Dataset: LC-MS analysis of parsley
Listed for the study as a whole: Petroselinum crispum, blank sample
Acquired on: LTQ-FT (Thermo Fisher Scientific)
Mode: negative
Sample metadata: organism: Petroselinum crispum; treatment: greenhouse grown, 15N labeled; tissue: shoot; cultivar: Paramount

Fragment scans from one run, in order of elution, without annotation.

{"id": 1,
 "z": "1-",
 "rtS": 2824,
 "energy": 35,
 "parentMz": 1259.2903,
 "mass": [675.7424, 1233.3658, 1084.5807, 1141.5159],
 "rel_int": [100, 66, 38, 35]}

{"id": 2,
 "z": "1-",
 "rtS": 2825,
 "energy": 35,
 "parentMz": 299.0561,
 "mass": [284.0199],
 "rel_int": [100]}

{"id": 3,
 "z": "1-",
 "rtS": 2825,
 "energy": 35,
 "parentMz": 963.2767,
 "mass": [945.5271, 919.2078, 843.4299, 944.9124, 800.9307, 872.8979, 883.5527, 390.7615, 330.9615, 400.1926, 562.2944, 903.3829, 429.2653, 787.5536],
 "rel_int": [100, 79, 48, 43, 37, 34, 32, 25, 22, 17, 15, 14, 13, 11]}

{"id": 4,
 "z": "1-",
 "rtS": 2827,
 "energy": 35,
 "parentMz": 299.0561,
 "mass": [284.1348],
 "rel_int": [100]}

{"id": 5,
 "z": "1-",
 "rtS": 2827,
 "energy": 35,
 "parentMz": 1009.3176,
 "mass": [991.2844, 593.1183, 877.1198, 847.1022, 577.4547, 709.0520, 659.5603, 530.4572, 590.3502, 433.8053, 922.6373, 990.1924, 637.0516, 667.7744, 801.4520, 845.7817, 606.4774, 947.7539, 960.5812, 930.3853, 751.4299, 646.0781],
 "rel_int": [100, 48, 35, 35, 32, 32, 31, 25, 18, 17, 17, 14, 13, 13, 13, 12, 11, 11, 11, 11, 8, 7]}

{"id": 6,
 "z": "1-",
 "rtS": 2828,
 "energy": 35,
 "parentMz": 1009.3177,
 "mass": [593.3004, 405.0948, 887.4652, 945.3774, 596.0890, 605.1964, 958.4900, 991.4719, 965.1860, 698.9856, 609.2009, 961.3232, 846.8457, 284.3405, 543.9418, 479.3575, 446.9876, 709.5072, 827.6212, 973.0085, 507.0259, 832.4443],
 "rel_int": [100, 44, 33, 30, 27, 27, 23, 23, 20, 19, 18, 17, 15, 15, 14, 14, 13, 9, 9, 8, 8, 7]}

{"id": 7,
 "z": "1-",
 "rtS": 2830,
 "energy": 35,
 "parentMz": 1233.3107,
 "mass": [889.6259, 1112.8293, 799.9854, 1213.2255],
 "rel_int": [100, 89, 39, 35]}

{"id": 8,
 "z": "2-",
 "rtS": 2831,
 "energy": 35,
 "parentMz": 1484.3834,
 "mass": [1436.3646],
 "rel_int": [100]}

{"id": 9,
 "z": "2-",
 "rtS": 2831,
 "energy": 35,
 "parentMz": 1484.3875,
 "mass": [1486.0339, 679.4797, 1426.1572, 1466.1112],
 "rel_int": [100, 60, 42, 36]}

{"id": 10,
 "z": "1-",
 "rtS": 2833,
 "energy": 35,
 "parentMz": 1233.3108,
 "mass": [1142.4373, 427.2571, 1212.9490, 812.0500, 903.3303, 1212.0541, 1213.9167, 487.5336, 1067.1206, 1111.2324, 834.8798, 775.4975, 1177.4402],
 "rel_int": [100, 91, 45, 42, 39, 30, 30, 25, 21, 20, 20, 17, 17]}

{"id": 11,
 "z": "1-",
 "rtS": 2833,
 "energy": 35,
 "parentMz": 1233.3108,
 "mass": [915.0402, 1215.6647, 1102.1665, 1010.5945, 717.5861, 1099.2385, 1190.3536],
 "rel_int": [100, 95, 86, 85, 78, 60, 36]}

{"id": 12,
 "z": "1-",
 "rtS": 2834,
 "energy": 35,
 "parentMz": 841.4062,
 "mass": [823.3169, 665.3303, 503.4370, 797.3401, 779.3084, 781.3397, 805.3026, 607.3215, 809.2418, 341.2947, 761.4367, 824.3652, 485.2456, 705.4058, 679.2883, 606.1460],
 "rel_int": [100, 33, 13, 9, 9, 7, 6, 6, 6, 5, 3, 3, 3, 3, 3, 2]}
